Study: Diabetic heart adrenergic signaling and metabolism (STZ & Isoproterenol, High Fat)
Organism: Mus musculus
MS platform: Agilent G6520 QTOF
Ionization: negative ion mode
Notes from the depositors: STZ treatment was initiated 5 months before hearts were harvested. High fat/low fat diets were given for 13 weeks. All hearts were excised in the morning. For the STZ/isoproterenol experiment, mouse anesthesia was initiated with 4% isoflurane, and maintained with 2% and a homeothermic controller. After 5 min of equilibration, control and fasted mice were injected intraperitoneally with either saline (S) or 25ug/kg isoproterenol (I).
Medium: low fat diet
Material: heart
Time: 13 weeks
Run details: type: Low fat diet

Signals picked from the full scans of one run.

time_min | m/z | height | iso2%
3.00 | 337.189 | 3.4e3 | -
3.00 | 381.221 | 3.2e3 | -
3.00 | 321.196 | 2.8e3 | -
3.00 | 498.241 | 1.7e3 | -
3.00 | 937.536 | 1.5e3 | 74
3.00 | 520.240 | 1.5e3 | -
3.00 | 999.516 | 1.3e3 | -
3.00 | 682.569 | 1.3e3 | -
3.00 | 439.266 | 1.1e3 | -
3.00 | 941.563 | 1.1e3 | -
3.01 | 307.180 | 2.7e3 | -
3.01 | 560.237 | 1.8e3 | -
3.01 | 168.979 | 1.7e3 | -
3.01 | 953.524 | 1.7e3 | -
3.01 | 978.528 | 1.6e3 | -
3.01 | 915.549 | 1.6e3 | -
3.01 | 469.264 | 9.8e2 | -
3.01 | 819.594 | 8.5e2 | -
3.01 | 434.248 | 8.2e2 | -
3.03 | 367.209 | 2.5e3 | -
3.03 | 140.007 | 2.3e3 | -
3.03 | 458.244 | 1.3e3 | -
3.03 | 943.578 | 1.2e3 | -
3.03 | 945.589 | 9.5e2 | -
3.03 | 965.557 | 9.5e2 | -
3.03 | 680.326 | 8.9e2 | -
3.05 | 961.587 | 4.1e3 | -
3.05 | 981.558 | 3.0e3 | 50
3.05 | 474.242 | 2.9e3 | -
3.05 | 957.559 | 2.8e3 | -
3.05 | 955.542 | 2.3e3 | -
3.05 | 931.547 | 2.1e3 | -
3.05 | 496.220 | 1.4e3 | -
3.05 | 889.527 | 1.1e3 | -
3.05 | 492.289 | 1.1e3 | -
3.05 | 518.250 | 9.9e2 | -
3.05 | 411.225 | 9.7e2 | -
3.05 | 929.532 | 9.6e2 | -
3.05 | 253.203 | 9.5e2 | -
3.06 | 933.560 | 3.3e3 | -
3.06 | 494.223 | 2.4e3 | -
3.06 | 917.566 | 2.0e3 | -
3.06 | 323.174 | 1.8e3 | -
3.06 | 552.202 | 1.2e3 | -
3.06 | 954.530 | 8.4e2 | -
3.08 | 534.221 | 1.8e3 | -
3.08 | 318.967 | 1.8e3 | -
3.08 | 598.202 | 1.3e3 | -
3.08 | 490.306 | 1.2e3 | -
3.08 | 724.354 | 1.2e3 | -
3.08 | 596.194 | 1.1e3 | -
3.08 | 431.093 | 1.0e3 | -
3.08 | 269.045 | 9.3e2 | -
3.08 | 905.528 | 9.1e2 | -
3.08 | 546.254 | 8.6e2 | -
3.08 | 646.584 | 8.1e2 | -
3.10 | 510.215 | 4.4e3 | -
3.10 | 494.298 | 3.2e3 | -
3.10 | 284.253 | 2.9e3 | -
3.10 | 397.208 | 2.5e3 | -
3.10 | 441.231 | 1.7e3 | -
3.10 | 485.258 | 1.0e3 | -
3.10 | 984.579 | 9.4e2 | -
3.10 | 377.218 | 8.4e2 | -
3.11 | 554.222 | 1.9e3 | -
3.11 | 819.579 | 9.2e2 | -
3.11 | 602.285 | 9.1e2 | -
3.11 | 778.486 | 8.9e2 | -
3.13 | 263.103 | 2.1e3 | -
3.13 | 709.348 | 2.0e3 | -
3.13 | 512.214 | 1.8e3 | -
3.13 | 936.539 | 1.2e3 | -
3.13 | 542.264 | 1.2e3 | -
3.13 | 937.971 | 8.8e2 | -
3.13 | 120.033 | 8.6e2 | -
3.13 | 284.097 | 8.3e2 | -
3.15 | 349.189 | 2.1e3 | -
3.15 | 562.286 | 1.4e3 | -
3.15 | 511.217 | 1.1e3 | -
3.16 | 815.469 | 1.2e3 | -
3.16 | 509.201 | 9.6e2 | -
3.16 | 822.520 | 8.5e2 | -
3.18 | 289.126 | 2.3e3 | -
3.18 | 912.502 | 1.3e3 | -
3.18 | 1186.110 | 1.0e3 | -
3.18 | 596.205 | 1.0e3 | -
3.20 | 569.233 | 1.7e3 | -
3.20 | 496.282 | 8.9e2 | -
3.20 | 580.320 | 8.9e2 | -
3.20 | 818.592 | 8.8e2 | -
3.21 | 287.147 | 4.5e3 | -
3.21 | 168.056 | 2.5e3 | -
3.21 | 223.070 | 2.0e3 | -
3.21 | 516.249 | 9.7e2 | -
3.21 | 806.479 | 9.3e2 | -
3.23 | 268.969 | 3.1e3 | -
3.23 | 816.491 | 9.9e2 | -
3.25 | 383.126 | 1.8e3 | -
3.25 | 135.041 | 1.5e3 | -
3.25 | 141.008 | 1.1e3 | -
3.25 | 60.989 | 1.1e3 | -
3.25 | 199.026 | 9.4e2 | -
3.25 | 107.030 | 9.0e2 | -
3.25 | 385.123 | 8.9e2 | -
3.25 | 786.485 | 8.1e2 | -
3.26 | 328.171 | 1.8e3 | -
3.26 | 247.035 | 8.2e2 | -
3.28 | 213.113 | 3.0e3 | -
3.28 | 555.218 | 1.1e3 | -
3.28 | 116.960 | 9.2e2 | -
3.30 | 554.298 | 1.4e3 | -
3.30 | 438.265 | 1.1e3 | -
3.30 | 819.592 | 9.9e2 | -
3.30 | 418.285 | 9.8e2 | -
3.31 | 369.108 | 2.2e3 | -
3.31 | 812.479 | 2.1e3 | -
3.31 | 446.320 | 1.9e3 | -
3.31 | 492.317 | 1.3e3 | -
3.31 | 303.192 | 1.3e3 | -
3.31 | 418.279 | 1.3e3 | -
3.31 | 850.471 | 1.1e3 | -
3.31 | 435.226 | 8.5e2 | -
3.33 | 508.320 | 1.0e3 | -
3.33 | 637.181 | 9.7e2 | -
3.33 | 913.521 | 8.2e2 | -
3.35 | 836.508 | 2.0e3 | -
3.35 | 802.516 | 8.3e2 | -
3.36 | 778.478 | 1.5e3 | -
3.36 | 759.533 | 8.7e2 | -
3.36 | 602.286 | 8.7e2 | -
3.36 | 337.167 | 8.1e2 | -
3.38 | 868.493 | 3.3e3 | -
3.38 | 445.349 | 2.2e3 | -
3.38 | 143.031 | 1.5e3 | -
3.38 | 804.496 | 1.3e3 | -
3.38 | 307.144 | 1.2e3 | -
3.38 | 278.041 | 1.2e3 | -
3.40 | 912.535 | 1.8e3 | 60
3.40 | 223.075 | 1.2e3 | -
3.40 | 815.486 | 1.1e3 | -
3.40 | 278.044 | 9.4e2 | -
3.40 | 658.549 | 8.6e2 | -
3.43 | 275.154 | 2.6e3 | -
3.43 | 283.016 | 1.3e3 | -
3.43 | 778.489 | 1.2e3 | -
3.43 | 410.218 | 9.4e2 | -
3.43 | 260.058 | 9.2e2 | -
3.43 | 355.101 | 8.3e2 | -
3.45 | 399.236 | 1.7e3 | -
3.45 | 802.505 | 8.9e2 | -
3.46 | 844.496 | 2.3e3 | -
3.46 | 92.922 | 1.1e3 | -
3.46 | 165.068 | 1.1e3 | -
3.46 | 544.296 | 9.9e2 | -
3.46 | 465.123 | 9.1e2 | -
3.46 | 474.334 | 9.1e2 | -
3.46 | 850.485 | 8.4e2 | -
3.48 | 474.344 | 1.0e3 | -
3.48 | 670.561 | 9.5e2 | -
3.50 | 500.254 | 1.1e3 | -
3.50 | 644.292 | 9.4e2 | -
3.50 | 657.549 | 8.3e2 | -
3.51 | 843.489 | 3.8e3 | -
3.51 | 110.028 | 1.8e3 | -
3.51 | 407.140 | 1.2e3 | -
3.51 | 283.123 | 1.1e3 | -
3.51 | 640.519 | 1.1e3 | -
3.51 | 834.498 | 1.0e3 | -
3.51 | 579.344 | 8.8e2 | -
3.51 | 253.203 | 8.6e2 | -
3.53 | 353.254 | 1.6e3 | -
3.53 | 256.221 | 1.4e3 | -
3.53 | 315.122 | 9.7e2 | -
3.55 | 863.531 | 3.0e3 | -
3.55 | 762.490 | 1.6e3 | -
3.55 | 271.093 | 1.2e3 | -
3.55 | 337.081 | 1.2e3 | -
3.55 | 848.516 | 1.2e3 | -
3.55 | 847.592 | 1.0e3 | -
3.55 | 702.251 | 9.5e2 | -
3.55 | 341.252 | 8.9e2 | -
3.56 | 383.279 | 4.0e3 | -
3.56 | 360.205 | 1.5e3 | -
3.56 | 309.142 | 1.2e3 | -
3.56 | 212.077 | 1.0e3 | -
3.56 | 492.326 | 9.9e2 | -
3.56 | 858.500 | 8.9e2 | -
3.56 | 889.922 | 8.1e2 | -
3.58 | 222.087 | 2.2e3 | -
3.58 | 151.052 | 2.0e3 | -
3.58 | 391.234 | 1.9e3 | -
3.58 | 258.060 | 1.7e3 | -
3.58 | 360.208 | 1.5e3 | -
3.58 | 351.236 | 9.9e2 | -
3.58 | 246.040 | 9.1e2 | -
3.60 | 209.073 | 2.1e3 | -
3.60 | 1112.950 | 1.1e3 | -
3.60 | 556.290 | 8.1e2 | -
3.61 | 860.515 | 3.1e3 | -
3.61 | 385.293 | 2.9e3 | -
